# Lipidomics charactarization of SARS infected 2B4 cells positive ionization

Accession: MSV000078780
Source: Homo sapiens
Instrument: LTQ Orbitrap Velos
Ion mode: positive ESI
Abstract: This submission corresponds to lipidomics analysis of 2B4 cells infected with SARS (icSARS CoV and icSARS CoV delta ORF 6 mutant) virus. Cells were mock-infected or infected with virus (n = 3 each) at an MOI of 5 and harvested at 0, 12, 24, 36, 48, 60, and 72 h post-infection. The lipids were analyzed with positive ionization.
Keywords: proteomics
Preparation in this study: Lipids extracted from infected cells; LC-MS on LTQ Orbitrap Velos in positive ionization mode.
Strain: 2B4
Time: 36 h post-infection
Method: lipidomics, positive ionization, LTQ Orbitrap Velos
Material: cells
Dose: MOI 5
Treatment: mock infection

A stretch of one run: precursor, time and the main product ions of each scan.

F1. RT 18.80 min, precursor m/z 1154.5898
325.1397 10
419.2065 23
609.3841 14
703.4482 24
741.3925 13
759.4334 28
853.4599 13
893.4393 9
987.6157 34
1003.5331 20
1025.5681 30
1043.5612 48
1119.5997 42
1137.6252 100

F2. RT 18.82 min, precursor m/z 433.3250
333.2099 100
345.2264 7
363.2114 67
403.3086 18
415.3029 26

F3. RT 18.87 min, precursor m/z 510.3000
104.1062 25
184.0719 100
247.0945 9
367.2817 5
369.2875 21
492.3396 4

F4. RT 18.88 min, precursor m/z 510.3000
184.0008 17
367.2737 21
368.2582 19
369.2665 100
492.3514 37
493.3036 10

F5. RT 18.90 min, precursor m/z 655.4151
95.0850 6
183.1002 11
184.0719 100
185.0759 11
219.1721 14
255.1574 7
259.1671 16
298.3086 15
324.3058 7
543.1896 6
580.8812 13
596.9117 23
637.9752 24
655.4160 8

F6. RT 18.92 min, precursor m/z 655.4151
183.9862 20
255.0933 6
259.0962 17
298.3311 6
455.2171 5
581.2866 8
599.3192 42
625.5422 4
637.4597 100
638.4057 10

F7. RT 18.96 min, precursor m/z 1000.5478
265.1926 5
327.1985 5
457.2486 8
475.2574 18
549.3239 100
569.2864 8
741.3900 56
759.4017 59
793.3936 16
833.4453 54
965.6187 24
982.6104 6
983.5892 5

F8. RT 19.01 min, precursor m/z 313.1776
268.2616 100
313.1782 40

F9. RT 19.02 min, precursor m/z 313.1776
183.0891 7
201.0437 7
257.1249 27
267.1965 7
268.2438 100
295.1708 17

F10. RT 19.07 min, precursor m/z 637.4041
184.0193 7
203.0563 9
259.1244 100
260.1326 8
581.3257 20

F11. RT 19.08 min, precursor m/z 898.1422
339.9627 12
524.0856 100
542.0972 9
881.0886 15

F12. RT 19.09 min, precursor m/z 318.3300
106.0854 100
107.0887 32
108.0895 6
299.3118 4

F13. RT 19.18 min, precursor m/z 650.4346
184.0097 100
307.2136 16
632.4545 8
633.4621 52

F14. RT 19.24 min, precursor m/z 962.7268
231.1161 11
233.1272 4
289.1109 15
291.1495 8
347.2288 7
349.2728 6
465.3417 5
523.4440 5
657.5849 4
749.5939 5
944.6865 23
945.6821 100

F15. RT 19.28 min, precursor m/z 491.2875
183.0509 9
193.1109 16
221.0983 36
239.1153 25
417.2009 25
435.2224 100
447.2862 14
455.2620 18
473.2964 66

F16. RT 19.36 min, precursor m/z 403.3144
251.1267 26
303.1776 11
315.2265 43
321.2122 5
329.1702 7
333.2234 100
343.1996 6
347.1708 16
385.2049 56
386.2063 4

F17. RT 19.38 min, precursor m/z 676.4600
119.0845 17
184.0717 100

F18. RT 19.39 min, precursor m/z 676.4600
184.0404 43
545.3077 9
546.3126 41
547.3329 54
563.3818 5
564.3100 12
585.4333 13
601.7141 7
602.5334 44
603.4185 100
641.4132 29
658.2969 13
659.3950 91

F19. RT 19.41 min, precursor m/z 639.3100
219.1726 100
337.0212 32
338.0246 26
339.0260 13
393.0830 20
394.0866 26
395.0887 14
470.1172 16
471.1199 11
525.1767 11
526.1799 43
527.1824 40
582.2419 30
583.2450 43

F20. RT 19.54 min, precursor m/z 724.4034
361.2490 25
364.2204 100
539.5207 5
626.5552 7
664.4447 5
675.4894 10
681.6098 6
689.4980 5
690.5215 12
692.5468 7
694.0881 4
706.4790 32
707.4479 47

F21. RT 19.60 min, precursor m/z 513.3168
191.0567 19
201.0200 21
209.0473 74
255.1164 41
265.1165 34
313.1991 94
341.1313 33
401.1995 64
457.2444 67
467.2862 17
469.3025 20
494.3575 26
495.3226 100
496.3635 57

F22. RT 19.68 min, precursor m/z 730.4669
183.0365 6
255.1213 46
313.2178 66
401.1920 6
455.2496 67
513.3549 100
583.2963 5
641.4098 6
659.3528 4
712.6737 5
713.4791 28

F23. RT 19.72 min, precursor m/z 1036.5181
401.2503 11
511.3231 7
549.3425 19
601.4299 18
673.4411 11
793.4030 7
795.4266 26
801.4940 15
833.5801 24
873.5244 8
1001.0604 6
1001.6611 100
1018.6082 8
1019.6250 5

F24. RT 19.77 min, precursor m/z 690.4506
505.1817 7
543.2745 11
561.2713 85
569.3376 6
599.3440 27
617.2819 100
631.4314 5
655.5285 9
672.3618 9
673.3820 22
681.5872 61
682.5074 4

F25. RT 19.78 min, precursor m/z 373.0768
221.1491 21
233.1488 8
245.1487 9
303.2266 31
327.2265 100

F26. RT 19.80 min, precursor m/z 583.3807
219.1381 100
523.4105 7
526.2259 6
527.2519 41
565.4890 8
566.4251 20

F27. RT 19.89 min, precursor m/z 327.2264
133.0255 14
135.0184 8
177.1358 11
211.1356 10
221.1745 8
250.9464 25
267.2010 7
271.1251 65
281.1708 23
283.1670 12
285.1755 18
291.1909 9
299.2031 21
309.1981 100

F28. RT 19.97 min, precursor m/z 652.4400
184.0173 100
185.0013 30
186.0457 8
509.2163 5
634.4923 6
635.3895 10

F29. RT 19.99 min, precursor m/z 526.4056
211.0206 5
267.0708 6
326.1393 8
327.2338 4
344.1645 100
345.1241 6
385.2242 18
470.1335 14
471.2349 7
508.3015 23
509.3489 24

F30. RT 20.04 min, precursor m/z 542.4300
195.0902 33
196.1075 23
197.0974 5
281.1479 53
282.1565 65
283.1536 19
358.2198 23
359.2267 41
360.2307 16
493.4441 4
523.4481 5
524.5117 6
525.4175 7
542.4221 100

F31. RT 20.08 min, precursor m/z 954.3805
149.0223 100
199.0738 42
217.0842 27
235.0945 89
303.1603 8
383.1095 59
401.1197 78
433.1688 8
469.1839 33
617.1981 13
721.3467 6
772.8615 7
871.2176 7
937.3672 13

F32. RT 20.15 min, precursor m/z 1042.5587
289.1495 17
493.2372 58
573.2924 14
737.3397 4
777.3875 100
857.4989 39
909.5278 7
927.4907 5
1024.6442 6
1025.6562 12

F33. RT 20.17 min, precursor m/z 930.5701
201.0437 5
255.1079 37
313.2185 60
401.1874 23
455.2526 65
513.3477 91
529.3365 6
601.3151 18
655.3849 68
713.4620 100
729.3881 8
783.5236 7
841.5310 18
913.5511 7

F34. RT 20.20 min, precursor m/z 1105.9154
758.2642 13
827.6602 11
968.6344 16
1014.0925 11
1014.7341 15
1020.5767 11
1042.6702 13
1049.8112 11
1052.0940 16
1059.6344 20
1062.7041 12
1087.6136 33
1088.5344 93
1089.4855 100

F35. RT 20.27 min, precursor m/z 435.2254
305.1050 4
323.0927 18
361.1688 24
379.1661 100
417.2005 14

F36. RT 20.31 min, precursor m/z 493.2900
184.0432 11
380.1664 4
381.1616 5
419.2636 4
436.2544 32
437.2313 100
437.8364 6
475.3398 5
476.3331 5

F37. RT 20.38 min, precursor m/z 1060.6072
251.2302 5
265.2452 4
493.4025 5
535.4163 16
549.3645 20
777.5333 7
819.4967 77
833.5110 100
1025.6942 5
1042.7821 8
1043.6902 18

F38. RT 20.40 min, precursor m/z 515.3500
386.1869 4
441.2877 26
442.2636 100
459.2618 5
497.3734 9
498.3204 16

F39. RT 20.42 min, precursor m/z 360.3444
270.2332 11
304.2781 100
305.1234 10
342.2584 17

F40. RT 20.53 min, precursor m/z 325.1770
105.0975 6
135.0088 21
173.0685 6
255.0549 9
269.1048 72
279.1812 34
280.2690 7
281.1907 7
283.1749 7
289.2132 16
297.1782 19
306.2191 6
307.2121 100
308.2205 9

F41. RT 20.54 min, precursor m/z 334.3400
91.0538 33
92.0571 15
240.2673 31
241.2704 73
242.2739 6
285.2966 4
334.3362 100

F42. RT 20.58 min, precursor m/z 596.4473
237.0457 5
281.0902 20
337.1753 100
338.1727 6
414.2057 23
578.3382 11
579.2631 6

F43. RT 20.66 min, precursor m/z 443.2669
237.1044 6
270.2499 4
288.2597 14
289.2375 5
369.1783 6
386.2228 5
387.1996 90
388.1830 10
397.3008 4
424.3506 5
425.2837 31
426.2627 7
443.2669 100

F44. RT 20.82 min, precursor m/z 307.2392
145.1001 14
195.1155 6
201.1624 16
251.0451 100
251.1766 6
307.2398 45

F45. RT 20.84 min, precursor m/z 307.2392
201.1437 10
251.0193 100
289.2044 12

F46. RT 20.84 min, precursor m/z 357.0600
91.0567 20
268.9934 6
269.9764 4
270.9730 7
285.0075 38
286.0075 55
287.0044 100
296.2921 21
301.1768 11
357.0647 87

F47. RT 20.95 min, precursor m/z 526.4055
211.0497 100
267.0932 52
270.2151 14
327.1577 15
344.1826 65
383.1516 20
385.2724 44
414.7477 19
470.2634 17
478.3863 15
482.4405 18
507.4190 13
508.3445 100
509.3745 91

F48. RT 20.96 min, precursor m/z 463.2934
389.1981 57
407.2158 100
445.2742 57

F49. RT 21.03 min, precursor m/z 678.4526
177.0191 100
183.9995 25
291.2413 4
660.5612 5
661.4448 51

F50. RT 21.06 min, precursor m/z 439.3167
233.1162 67
284.2546 6
285.2555 5
327.1770 8
353.2513 11
365.1853 22
383.2554 85
403.3026 6
411.2679 4
420.2898 24
421.2923 38
422.2885 5
439.3213 100

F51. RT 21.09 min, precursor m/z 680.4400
177.0259 9
178.0602 5
184.0194 100
662.4838 16
663.5126 15

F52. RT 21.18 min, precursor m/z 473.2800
311.1508 41
323.1330 8
389.2177 100
389.8195 5
399.1989 11
417.2132 37
455.2901 31

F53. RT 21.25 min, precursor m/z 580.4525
265.0945 5
321.1741 100
439.3138 12
525.1844 11
562.3851 11
571.5540 6

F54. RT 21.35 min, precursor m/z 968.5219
289.1727 11
419.3507 11
573.4171 28
703.3782 100
705.5327 6
759.4235 7
817.5167 14
820.2460 7
835.3998 7
839.4750 7
857.4952 54
933.5955 8
950.7277 30
951.5159 73

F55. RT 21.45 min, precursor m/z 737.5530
177.0966 11
263.2821 30
488.5547 11
528.6007 12
552.5403 27
639.5967 32
677.5032 11
693.4153 12
701.5153 11
702.5494 19
719.4417 100
720.5143 70
721.6268 20
729.3929 11

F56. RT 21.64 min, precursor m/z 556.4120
197.0161 5
241.0331 4
270.2606 100
297.1205 85
374.1916 16
415.2901 13
500.3680 5
538.2957 11
539.3934 17

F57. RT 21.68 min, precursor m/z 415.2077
119.0515 100
126.9804 7
133.0056 5
270.2597 7
277.0716 8
295.0827 29
359.1897 4
397.2679 7

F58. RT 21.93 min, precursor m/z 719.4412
478.2288 5
488.2390 18
516.2197 12
534.1765 20
544.3092 100
590.1387 5
600.3611 19
656.4318 9

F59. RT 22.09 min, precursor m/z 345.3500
270.2770 15
271.2803 8
288.2874 100
289.2907 58
345.3525 51

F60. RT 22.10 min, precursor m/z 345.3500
270.2548 13
271.2463 9
288.2649 100
289.2702 68

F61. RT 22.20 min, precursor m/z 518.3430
262.2115 46
443.2341 8
445.2189 23
459.2646 10
461.2264 24
462.2432 54
472.2698 23
482.3166 9
483.3891 27
488.5335 10
499.4157 12
500.4290 100
501.3057 47
509.9827 15

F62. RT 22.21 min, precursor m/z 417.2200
129.0472 23
297.1266 7
311.1433 8
323.1471 4
347.1397 7
361.1701 100
375.1920 6
389.2410 80
399.2522 23

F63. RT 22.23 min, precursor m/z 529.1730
155.0701 5
339.9970 6
455.3360 10
473.2925 53
510.4155 8
512.0029 100

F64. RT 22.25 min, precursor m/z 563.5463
282.2557 100
351.1576 5
421.2357 4
475.0656 8
492.4049 4
493.2647 10
507.3427 7
527.3378 10
528.4151 5
545.3801 64
546.4087 17

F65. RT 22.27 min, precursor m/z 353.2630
241.1026 7
255.1266 4
269.1892 4
271.0871 26
279.1375 6
293.1718 4
297.1229 58
307.2368 6
309.2535 6
311.2294 6
317.1902 8
325.2009 16
335.2646 100
336.2685 80

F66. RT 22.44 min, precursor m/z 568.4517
195.0677 21
281.1220 41
309.1901 6
342.1925 4
358.2044 100
550.4387 31
551.4608 14

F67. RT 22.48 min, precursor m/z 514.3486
270.2646 14
288.3188 6
385.2091 4
399.3908 4
441.2265 100
441.8478 6
443.3378 6
458.3658 5
496.4107 13
497.3240 45
505.4613 8

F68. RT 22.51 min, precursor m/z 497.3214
184.0688 5
367.2957 5
381.2689 7
441.2017 100
442.2051 10
451.3769 10
461.2557 8
478.4384 4
479.3455 55
480.3704 14

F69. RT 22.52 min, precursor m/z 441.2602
288.2875 4
325.1776 4
329.1297 12
339.2293 6
385.1906 100
423.2858 13
441.2603 17

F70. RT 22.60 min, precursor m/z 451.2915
281.1254 9
315.2266 33
345.2370 18
351.2029 37
381.2134 20
397.3040 7
415.3143 100
421.2806 4
451.2889 46

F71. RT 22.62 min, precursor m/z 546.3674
177.0113 6
249.0447 13
403.2366 4
487.2568 5
490.3469 5
511.3750 9
528.4772 30
529.3718 100

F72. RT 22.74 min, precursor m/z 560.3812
243.1883 5
343.2081 16
397.2536 6
417.2059 10
419.3661 13
445.3614 5
446.4015 5
487.2859 6
489.4287 5
490.4739 8
504.3234 8
525.3543 10
542.3342 36
543.3445 100

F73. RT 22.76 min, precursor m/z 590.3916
132.0589 19
177.0202 16
447.2321 4
572.4169 10
573.4204 100

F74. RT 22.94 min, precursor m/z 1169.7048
518.5391 9
536.5519 34
698.5734 48
716.5547 15
860.7257 33
878.6359 7
1082.7205 6
1151.2064 7
1151.8317 100
1152.7107 5
1169.7048 24

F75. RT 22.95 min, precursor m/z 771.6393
183.9862 6
184.0718 100
185.0755 12
195.0004 18
252.7834 7
288.7175 5
316.2249 6
400.0970 7
580.3444 8
674.5653 6
679.9725 7
691.9769 5
692.0187 5

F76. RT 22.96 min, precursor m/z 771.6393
183.9983 30
195.0343 14
339.2676 11
433.2252 10
459.2865 12
586.5352 12
599.5261 20
630.5792 31
673.4160 27
729.5941 11
735.5750 13
753.4996 89
754.5892 100
755.4768 12

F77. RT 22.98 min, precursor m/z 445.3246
345.2085 100
346.2076 6
389.1930 12
415.2963 12
427.3009 23
429.0983 6

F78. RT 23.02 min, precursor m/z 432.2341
171.1146 22
172.1863 14
320.9289 12
342.0207 21
343.0224 42
344.0203 100
345.0731 9
361.2220 10
362.1895 9
375.3234 9
376.2085 17
386.3103 10
414.1497 37
415.2377 49

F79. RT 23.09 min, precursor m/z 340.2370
164.0748 9
177.0902 17
284.1262 100
284.7389 4
325.1410 5

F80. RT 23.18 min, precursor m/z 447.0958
135.0792 10
265.0963 9
283.2611 9
321.1591 22
335.1737 12
345.2368 14
346.2401 35
391.2364 100
416.3173 4

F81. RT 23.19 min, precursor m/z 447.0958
283.2104 5
346.2029 12
390.2598 5
391.2050 100
428.3377 6
429.2529 20
431.0988 5

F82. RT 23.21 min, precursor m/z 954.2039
339.9601 7
580.1725 100
598.1753 12
937.1377 12

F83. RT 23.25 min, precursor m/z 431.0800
171.0988 10
341.0020 19
342.0099 24
342.9985 100
360.9965 6

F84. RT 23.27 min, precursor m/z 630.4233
155.0591 6
172.0634 31
341.2873 4
347.1789 8
403.2254 47
459.2763 100
459.9450 4
574.3955 8
612.5993 4
613.4466 38

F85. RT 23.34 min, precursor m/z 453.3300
195.1363 7
246.1548 7
283.1220 7
311.1982 12
315.2266 15
351.2028 10
352.2063 25
353.2000 55
367.2600 100
382.2165 18
383.2105 33
415.3143 54
416.3174 32
423.2786 7

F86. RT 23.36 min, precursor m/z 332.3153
122.0191 13
240.2399 5
270.2807 1
275.1449 1
276.1105 1
284.2633 11
296.1563 1
297.2187 1
299.3373 2
300.3245 1
313.2829 1
314.2629 12
315.2840 3
332.3158 100

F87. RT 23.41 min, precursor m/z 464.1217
177.0895 100
292.2973 6
408.1974 9
427.3128 6

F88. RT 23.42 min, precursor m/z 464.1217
177.0179 100
310.2948 10
407.1931 30
408.2050 84
427.2945 12
428.3374 6
445.3668 21
446.3283 56
447.3339 11

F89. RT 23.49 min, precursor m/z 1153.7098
520.5445 18
682.6506 27
791.5370 16
845.7243 22
846.6654 14
858.6025 13
862.7317 23
887.5139 21
888.3507 18
1038.5244 18
1118.2933 44
1135.7393 100
1136.7676 14
1153.6963 52

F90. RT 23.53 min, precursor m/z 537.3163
104.1062 53
184.0718 12
252.2668 5
264.2664 16
265.2702 4
268.0894 30
269.0974 100
277.1773 5
282.2769 4
520.9141 8

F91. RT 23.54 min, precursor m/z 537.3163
191.0433 25
209.0620 8
269.0453 100
270.1107 12
277.1150 6
289.1259 14
439.2312 14
481.3038 5
504.0427 8
506.4778 6
518.5551 47
519.4978 48
520.2621 31
521.0696 6
